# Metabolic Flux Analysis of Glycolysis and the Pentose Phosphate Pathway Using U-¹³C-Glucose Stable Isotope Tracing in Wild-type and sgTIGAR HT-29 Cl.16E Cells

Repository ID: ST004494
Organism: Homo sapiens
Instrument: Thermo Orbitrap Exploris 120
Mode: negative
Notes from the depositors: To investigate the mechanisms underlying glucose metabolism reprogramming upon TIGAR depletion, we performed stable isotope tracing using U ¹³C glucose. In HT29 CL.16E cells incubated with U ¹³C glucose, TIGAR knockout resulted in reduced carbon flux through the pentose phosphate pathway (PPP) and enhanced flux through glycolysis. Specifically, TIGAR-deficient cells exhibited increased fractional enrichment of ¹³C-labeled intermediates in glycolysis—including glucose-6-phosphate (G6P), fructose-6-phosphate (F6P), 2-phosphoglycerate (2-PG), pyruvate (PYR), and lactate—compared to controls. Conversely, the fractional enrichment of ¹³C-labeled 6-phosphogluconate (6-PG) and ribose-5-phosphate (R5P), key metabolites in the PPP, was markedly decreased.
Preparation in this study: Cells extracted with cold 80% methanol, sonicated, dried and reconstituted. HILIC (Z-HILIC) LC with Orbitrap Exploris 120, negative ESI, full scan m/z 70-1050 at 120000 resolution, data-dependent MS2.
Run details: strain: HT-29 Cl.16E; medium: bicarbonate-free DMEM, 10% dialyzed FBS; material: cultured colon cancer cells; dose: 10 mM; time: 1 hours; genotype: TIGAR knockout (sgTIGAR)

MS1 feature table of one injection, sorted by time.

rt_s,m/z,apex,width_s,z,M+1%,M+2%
2,119.947,4.9e5,3,-,-,-
2,132.868,3.9e5,2,-,-,-
3,187.861,2.2e5,2,-,-,-
4,168.989,1.4e6,2,-,-,-
4,112.052,4.1e5,3,-,-,-
4,232.975,4.6e5,12,-,-,-
4,162.839,3.4e5,2,-,-,-
4,189.858,1.8e5,8,-,-,-
4,160.842,3.3e5,9,-,-,-
4,85.004,2.1e5,3,-,-,-
5,168.989,1.5e6,4,-,-,-
5,112.052,4.1e5,4,-,-,-
6,119.947,4.6e5,1,-,-,-
10,121.944,1.8e5,10,-,-,-
10,101.061,2.9e5,9,-,-,-
11,119.947,4.7e5,5,-,-,-
12,112.052,4.0e5,4,-,-,-
12,168.989,1.4e6,8,-,-,-
13,119.947,4.7e5,3,-,-,-
14,101.061,3.0e5,4,-,-,-
14,116.972,1.8e5,3,-,-,-
16,119.947,4.6e5,1,-,-,-
16,112.052,4.2e5,7,-,-,-
19,119.947,5.0e5,3,-,-,-
20,168.989,1.5e6,2,-,-,-
20,143.991,3.6e5,5,-,-,-
20,915.599,3.4e5,2,1,62,-
20,407.296,1.0e6,2,1,30,-
20,988.917,3.8e5,2,-,-,-
20,623.065,1.9e6,2,1,34,83
20,443.247,1.5e6,2,1,23,-
20,822.933,8.9e5,2,1,18,-
20,611.063,8.5e5,2,-,-,-
20,555.286,8.2e5,2,1,39,-
20,165.041,6.7e5,2,-,-,-
20,661.439,5.9e5,2,1,38,-
20,655.422,5.5e5,3,1,48,-
20,425.306,5.0e5,2,-,-,-
20,585.329,4.4e5,1,-,-,-
20,149.010,3.9e5,2,-,-,-
20,243.899,3.5e5,2,-,-,-
20,209.949,2.6e5,2,-,-,-
20,351.233,2.3e5,1,-,-,-
20,240.059,2.0e5,2,-,-,-
20,245.895,2.0e5,1,-,-,-
20,516.955,2.0e5,2,-,-,-
21,543.296,1.5e6,2,1,32,-
21,656.947,1.4e6,2,1,14,-
21,417.322,8.4e5,2,1,27,-
21,91.022,7.4e5,2,-,-,-
21,242.176,7.4e5,2,1,12,-
21,627.059,5.4e5,2,1,29,-
21,862.445,5.0e5,1,1,50,-
21,481.202,4.7e5,2,1,47,-
21,375.185,4.1e5,2,-,-,-
21,449.135,3.2e5,2,-,-,-
21,224.032,3.1e5,2,-,-,-
21,420.251,2.9e5,1,-,-,-
21,225.008,2.8e5,1,-,-,-
21,158.939,2.7e5,2,-,-,-
21,357.150,2.6e5,1,-,-,-
21,447.064,2.6e5,2,-,-,-
21,325.217,2.2e5,1,-,-,-
21,559.291,2.1e5,1,-,-,-
21,160.936,2.0e5,3,-,-,-
21,184.984,1.9e5,2,-,-,-
21,301.166,1.5e6,2,-,-,-
21,321.207,1.4e6,2,-,-,-
21,410.222,1.1e6,1,1,22,35
21,860.534,1.1e6,1,1,49,-
21,437.240,6.9e5,1,-,-,-
21,507.288,6.7e5,2,-,-,-
21,375.242,6.7e5,3,-,-,-
21,626.040,6.7e5,2,1,36,84
21,468.970,6.0e5,1,-,-,-
21,527.088,5.6e5,1,-,-,-
21,529.317,5.5e5,1,-,-,-
21,418.974,5.5e5,2,-,-,-
21,558.260,5.2e5,2,-,-,-
21,299.026,4.4e5,2,-,-,-
21,390.240,4.1e5,2,-,-,-
21,417.251,3.9e5,1,-,-,-
21,219.175,3.7e5,2,-,-,-
21,402.135,3.0e5,1,-,-,-
21,567.286,2.8e5,1,-,-,-
21,293.175,2.7e5,1,-,-,-
21,529.085,2.7e5,2,-,-,-
21,197.155,2.4e5,2,-,-,-
21,630.033,2.1e5,1,-,-,-
21,404.150,1.8e6,2,1,32,-
21,250.145,1.4e6,2,-,-,-
21,221.155,1.0e6,3,-,-,-
21,233.155,9.2e5,2,-,-,-
21,550.282,8.5e5,1,-,-,-
21,547.307,4.6e5,2,-,-,-
21,373.045,4.3e5,3,-,-,-
21,381.247,4.0e5,1,-,-,-
21,126.905,3.6e5,3,-,-,-
21,523.263,2.4e5,1,-,-,-
21,367.358,2.1e5,1,-,-,-
22,116.929,1.3e6,3,-,-,-
22,800.309,1.1e6,2,-,-,-
22,134.895,8.1e5,2,-,-,-
22,802.306,6.4e5,2,-,-,-
22,85.004,4.5e5,4,-,-,-
22,413.197,3.6e5,1,-,-,-
22,86.000,3.2e5,10,-,-,-
22,121.270,3.1e5,1,-,-,-
22,492.046,1.9e6,2,-,-,-
22,773.533,1.6e6,3,-,-,-
22,465.289,1.5e6,1,-,-,-
22,865.502,1.3e6,2,1,38,-
22,765.264,1.2e6,2,1,41,59
22,891.368,9.1e5,1,1,49,98
22,368.976,8.0e5,2,-,-,-
22,427.053,6.0e5,3,-,-,-
22,381.232,5.5e5,2,-,-,-
22,389.291,4.9e5,2,-,-,-
22,353.216,4.2e5,1,-,-,-
22,459.231,3.9e5,2,-,-,-
22,234.158,3.2e5,1,-,-,-
22,317.139,2.8e5,2,-,-,-
22,130.087,2.4e5,8,-,-,-
22,293.180,1.8e6,2,-,-,-
22,490.962,1.4e6,2,-,-,-
22,791.487,1.3e6,2,1,56,-
22,309.280,1.1e6,2,-,-,-
22,368.242,7.2e5,2,-,-,-
22,717.471,6.7e5,2,-,-,-
22,793.502,6.6e5,2,-,-,-
22,285.054,5.9e5,2,-,-,-
22,299.132,5.7e5,2,-,-,-
22,194.082,4.7e5,1,-,-,-
22,711.306,4.6e5,2,-,-,-
22,607.357,4.5e5,5,-,-,-
22,755.295,4.2e5,4,-,-,-
22,713.321,1.8e6,2,1,40,-
22,329.249,1.8e6,2,-,-,-
22,363.252,1.6e6,2,-,-,-
22,751.248,1.5e6,2,1,47,104
22,425.056,1.2e6,3,-,-,-
22,472.056,1.2e6,2,-,-,-
22,211.134,1.1e6,2,-,-,-
22,753.296,7.5e5,2,-,-,-
22,78.815,7.1e5,2,-,-,-
22,850.596,7.1e5,2,-,-,-
22,297.047,7.0e5,1,-,-,-
22,297.280,7.0e5,2,-,-,-
22,561.487,6.0e5,3,-,-,-
22,475.262,5.5e5,2,-,-,-
22,121.270,5.3e5,2,-,-,-
22,338.125,5.0e5,2,-,-,-
22,318.980,5.0e5,2,-,-,-
22,340.210,5.0e5,5,-,-,-
22,295.264,4.9e5,1,-,-,-
22,79.037,4.7e5,1,-,-,-
22,128.035,4.3e5,4,-,-,-
22,656.501,4.3e5,2,-,-,-
22,731.313,3.6e5,2,-,-,-
22,769.503,3.5e5,2,-,-,-
22,78.591,3.0e5,1,-,-,-
23,239.060,1.6e6,4,-,-,-
23,347.203,1.5e6,2,-,-,-
23,737.233,1.3e6,2,1,46,75
23,729.296,1.1e6,2,1,43,77
23,865.579,6.9e5,5,-,-,-
23,719.487,6.9e5,3,-,-,-
23,346.207,6.3e5,2,-,-,-
23,868.606,6.2e5,2,1,84,-
23,607.368,6.1e5,2,-,-,-
23,225.025,5.4e5,4,-,-,-
23,419.239,5.3e5,2,-,-,-
23,852.611,5.2e5,4,-,-,-
23,830.627,4.0e5,5,-,-,-
23,748.493,3.4e5,2,-,-,-
23,441.051,3.4e5,2,-,-,-
23,479.025,3.3e5,3,-,-,-
23,842.592,1.6e6,5,1,57,-
23,201.071,1.4e6,4,-,-,-
23,802.597,1.3e6,5,-,-,-
23,309.174,1.2e6,2,-,-,-
23,75.700,1.2e6,1,-,-,-
23,866.591,1.1e6,4,1,46,-
23,838.561,9.9e5,5,1,52,-
23,277.217,9.7e5,3,-,-,-
23,353.200,9.1e5,2,-,-,-
23,195.139,8.3e5,2,-,-,-
23,890.591,8.0e5,4,-,-,-
23,224.028,7.9e5,6,-,-,-
23,75.922,7.5e5,2,-,-,-
23,241.049,7.4e5,1,-,-,-
23,827.593,7.2e5,3,-,-,-
23,154.991,5.9e5,3,-,-,-
23,277.181,5.9e5,2,-,-,-
23,353.210,4.9e5,3,-,-,-
23,727.282,4.7e5,2,-,-,-
23,828.613,4.1e5,3,-,-,-
23,75.811,3.6e5,2,-,-,-
23,171.103,3.1e5,4,-,-,-
23,298.156,1.1e6,2,-,-,-
23,799.561,9.2e5,4,1,49,-
23,679.281,8.5e5,2,-,-,-
23,157.024,7.5e5,1,-,-,-
23,782.326,7.4e5,2,-,-,-
23,268.983,7.0e5,2,-,-,-
23,395.244,5.7e5,3,-,-,-
23,330.252,5.6e5,3,-,-,-
23,691.211,5.2e5,2,-,-,-
23,784.323,4.5e5,2,-,-,-
23,663.389,4.4e5,3,-,-,-
23,821.568,4.1e5,2,-,-,-
23,760.530,3.3e5,3,-,-,-
23,864.576,1.7e6,4,-,-,-
23,840.576,1.3e6,4,-,-,-
23,184.984,1.3e6,1,-,-,-
23,91.030,8.9e5,1,-,-,-
23,200.012,8.2e5,1,-,-,-
23,299.202,7.7e5,2,-,-,-
23,87.841,5.4e5,1,-,-,-
23,826.597,4.7e5,2,-,-,-
24,772.529,1.2e6,4,-,-,-
24,277.144,9.1e5,2,-,-,-
24,830.592,8.6e5,6,1,72,-
24,774.566,7.8e5,3,-,-,-
24,158.061,7.7e5,1,-,-,-
24,90.731,6.6e5,6,-,-,-
24,862.560,5.0e5,3,-,-,-
24,803.564,4.8e5,6,-,-,-
24,533.455,4.4e5,3,-,-,-
24,716.523,4.2e5,5,-,-,-
24,212.075,4.0e5,2,-,-,-
24,822.567,3.5e5,2,-,-,-
24,299.149,3.5e5,3,-,-,-
24,89.024,3.4e5,6,-,-,-
24,87.952,3.0e5,5,-,-,-
24,93.846,3.0e5,5,-,-,-
24,926.610,2.9e5,3,-,-,-
24,724.524,2.7e5,3,-,-,-
24,130.087,2.4e5,6,-,-,-
24,390.268,2.3e5,2,-,-,-
24,370.278,1.6e6,3,-,-,-
24,814.561,1.2e6,6,-,-,-
24,774.544,1.1e6,3,1,46,-
24,804.612,9.5e5,5,-,-,-
24,754.297,7.3e5,3,-,-,-
24,112.052,6.7e5,34,-,-,-
24,321.220,5.4e5,3,-,-,-
24,239.202,5.4e5,2,-,-,-
24,653.265,5.3e5,2,-,-,-
24,149.010,5.2e5,1,-,-,-
24,723.216,4.0e5,2,-,-,-
24,762.508,1.8e6,3,-,-,-
24,776.581,1.8e6,5,1,60,9
24,764.523,1.3e6,3,1,65,-
24,165.041,1.3e6,1,-,-,-
24,238.072,9.3e5,2,-,-,-
24,803.600,6.5e5,5,-,-,-
24,152.035,4.7e5,1,-,-,-
24,812.545,4.6e5,5,-,-,-
24,743.542,3.6e5,4,-,-,-
24,577.343,2.8e5,2,-,-,-
24,891.595,2.6e5,2,-,-,-
25,112.986,1.1e6,4,-,-,-
25,242.221,7.7e5,3,-,-,-
25,262.976,6.2e5,2,-,-,-
25,299.026,5.2e5,3,-,-,-
25,422.327,4.4e5,3,-,-,-
25,898.579,4.2e5,8,-,-,-
25,740.524,3.8e5,4,-,-,-
25,90.955,2.7e5,3,-,-,-
25,313.275,2.4e5,2,-,-,-
25,223.170,2.0e5,3,-,-,-
25,354.247,1.8e6,3,1,26,-
25,225.186,1.7e6,3,1,21,-
25,213.186,1.7e6,2,1,22,-
25,804.576,1.2e6,5,1,47,-
25,776.544,1.1e6,6,1,71,-
25,802.560,1.1e6,6,-,-,-
25,766.539,6.7e5,2,-,-,-
25,556.268,6.6e5,3,1,33,-
25,357.150,6.5e5,4,-,-,-
25,815.564,6.0e5,6,-,-,-
25,309.205,6.0e5,2,-,-,-
25,597.203,4.9e5,1,-,-,-
25,775.569,4.6e5,4,-,-,-
25,756.293,4.2e5,2,-,-,-
25,149.061,3.9e5,3,-,-,-
25,824.581,3.8e5,3,-,-,-
25,84.726,2.9e5,5,-,-,-
25,309.153,2.5e5,1,-,-,-
25,255.244,2.3e5,2,-,-,-
25,237.186,1.9e5,2,-,-,-
25,80.056,1.9e5,2,-,-,-
25,195.139,1.5e6,1,1,21,-
25,299.259,1.3e6,4,-,-,-
25,723.517,1.1e6,4,-,-,-
25,87.841,8.0e5,4,-,-,-
25,217.976,7.8e5,1,-,-,-
25,736.492,6.3e5,3,-,-,-
25,841.579,6.2e5,5,-,-,-
25,295.228,5.7e5,2,-,-,-
25,534.283,5.5e5,2,-,-,-
25,73.030,4.9e5,45,-,-,-
25,580.268,4.7e5,3,-,-,-
25,771.530,4.6e5,4,-,-,-
25,554.252,4.5e5,3,-,-,-
25,672.497,4.1e5,3,-,-,-
25,298.130,3.9e5,11,-,-,-
25,339.181,3.7e5,2,-,-,-
25,698.513,3.4e5,1,-,-,-
25,90.843,3.2e5,5,-,-,-
25,150.002,3.2e5,1,-,-,-
25,87.617,3.1e5,5,-,-,-
25,791.520,3.1e5,3,-,-,-
25,323.220,2.7e5,1,-,-,-
25,870.548,2.4e5,4,-,-,-
25,257.139,2.3e5,10,-,-,-
25,317.212,2.2e5,4,-,-,-
25,873.567,2.2e5,5,-,-,-
25,744.552,1.8e5,2,-,-,-
25,239.129,1.8e6,2,1,18,-
25,135.045,1.6e6,2,-,-,-
25,742.539,9.5e5,5,-,-,-
25,248.973,9.4e5,3,-,-,-
25,760.492,3.9e5,3,1,41,-
25,197.020,3.6e5,1,-,-,-
25,283.228,3.5e5,2,-,-,-
25,283.111,2.9e5,2,-,-,-
25,349.144,2.9e5,5,-,-,-
25,241.145,2.7e5,6,-,-,-
25,741.526,2.6e5,2,-,-,-
25,295.137,2.5e5,1,-,-,-
25,712.492,2.4e5,4,-,-,-
25,641.091,2.4e5,113,-,-,-
26,736.513,1.2e6,5,1,49,41
26,144.046,1.1e6,1,-,-,-
26,209.155,9.8e5,5,-,-,-
26,273.171,6.9e5,2,-,-,-
26,763.511,6.2e5,4,-,-,-
26,793.535,6.0e5,8,1,44,-
26,748.550,5.6e5,5,-,-,-
26,735.464,5.1e5,4,-,-,-
26,151.040,4.9e5,1,-,-,-
26,805.616,4.4e5,6,-,-,-
26,195.066,4.1e5,1,-,-,-
26,734.497,3.0e5,3,-,-,-
26,283.256,2.5e5,2,-,-,-
26,722.534,2.3e5,3,-,-,-
26,211.170,2.2e5,3,-,-,-
26,750.565,2.0e5,2,-,-,-
26,506.252,1.8e5,1,-,-,-
26,158.939,1.8e5,3,-,-,-
26,138.020,1.6e6,1,-,-,-
26,760.513,5.2e5,3,-,-,-
26,207.139,5.2e5,3,-,-,-
26,686.477,4.4e5,5,1,57,-
26,688.493,4.3e5,3,1,45,-
26,362.291,4.1e5,3,-,-,-
26,223.134,3.6e5,2,-,-,-
26,694.466,3.3e5,4,-,-,-
26,801.577,3.2e5,4,-,-,-
26,281.173,3.1e5,2,-,-,-
26,794.573,3.0e5,4,-,-,-
26,300.263,2.6e5,3,-,-,-
26,433.332,2.5e5,3,-,-,-
26,319.228,2.4e5,3,-,-,-
26,690.435,2.1e5,2,-,-,-
26,720.518,2.1e5,5,-,-,-
26,358.153,2.0e5,2,-,-,-
26,168.989,1.7e6,3,-,-,-
26,224.056,1.3e6,2,1,14,-
26,413.209,4.0e5,3,-,-,-
26,410.235,2.6e5,4,-,-,-
26,847.582,2.2e5,5,-,-,-
26,851.600,2.2e5,3,-,-,-
26,537.364,2.2e5,5,-,-,-
26,287.150,2.1e5,2,-,-,-
26,632.393,2.1e5,5,-,-,-
26,121.030,1.6e6,1,-,-,-
26,715.511,6.3e5,5,-,-,-
26,94.005,4.0e5,1,-,-,-
26,285.244,3.8e5,3,-,-,-
26,314.216,3.7e5,4,-,-,-
26,285.134,3.2e5,3,-,-,-
26,227.129,2.3e5,2,-,-,-
27,225.072,1.6e6,1,-,-,-
27,185.155,1.6e6,2,1,14,-
27,708.446,1.3e6,5,1,41,-
27,197.155,7.9e5,4,1,17,-
27,586.944,2.2e5,3,-,-,-
27,766.540,2.2e5,3,-,-,-
27,233.083,2.1e5,1,-,-,-
27,287.143,2.0e5,3,-,-,-
27,734.461,1.2e6,5,-,-,-
27,311.223,3.5e5,4,-,-,-
27,224.166,2.0e5,2,-,-,-
27,899.582,1.9e5,5,-,-,-
27,706.430,6.7e5,5,1,43,-
27,167.062,2.6e5,1,-,-,-
27,354.109,2.4e5,2,-,-,-
